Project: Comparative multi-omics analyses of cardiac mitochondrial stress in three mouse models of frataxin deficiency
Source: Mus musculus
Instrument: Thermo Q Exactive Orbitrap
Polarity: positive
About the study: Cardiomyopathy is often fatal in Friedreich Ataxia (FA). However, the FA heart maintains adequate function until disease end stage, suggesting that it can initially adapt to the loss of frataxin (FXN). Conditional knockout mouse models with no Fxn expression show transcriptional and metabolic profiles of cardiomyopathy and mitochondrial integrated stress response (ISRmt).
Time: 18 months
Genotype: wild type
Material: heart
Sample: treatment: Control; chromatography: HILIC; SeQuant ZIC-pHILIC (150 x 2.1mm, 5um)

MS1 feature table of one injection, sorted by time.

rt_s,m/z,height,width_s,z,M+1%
674,97.026,8.9e4,12,-,-
674,482.197,6.8e4,11,-,-
674,129.102,3.1e4,16,-,-
675,878.199,2.2e5,10,1,49
675,263.049,1.1e5,8,-,-
675,80.973,5.9e4,6,-,-
675,106.086,3.2e4,14,-,-
676,206.055,4.3e5,12,-,-
676,395.161,4.3e5,11,1,20
676,591.102,2.3e5,8,-,-
676,184.095,1.1e5,13,-,-
676,86.096,1.0e5,21,-,-
676,166.097,9.7e4,16,-,-
676,205.082,7.0e4,10,-,-
676,471.140,5.6e4,7,-,-
676,168.123,5.2e4,12,-,-
676,305.170,4.8e4,6,-,-
677,364.064,1.4e5,13,-,-
677,553.118,9.1e4,6,-,-
677,363.081,7.6e4,11,-,-
677,219.097,6.1e4,8,-,-
677,128.018,4.9e4,6,-,-
677,339.107,4.5e4,6,-,-
679,95.060,3.6e5,18,-,-
679,133.074,3.0e5,5,-,-
679,156.042,1.1e5,11,-,-
679,287.036,1.0e5,7,-,-
679,357.122,9.8e4,23,-,-
679,420.106,8.0e4,12,-,-
679,142.123,6.4e4,64,-,-
679,230.158,5.4e4,5,-,-
680,270.100,3.1e5,11,-,-
680,456.200,1.5e5,11,-,-
680,340.027,7.3e4,8,-,-
680,274.212,6.8e4,12,-,-
680,227.102,5.9e4,10,-,-
680,241.154,5.3e4,10,-,-
680,838.218,4.2e4,5,-,-
680,401.151,4.0e4,20,-,-
680,151.086,3.8e4,10,-,-
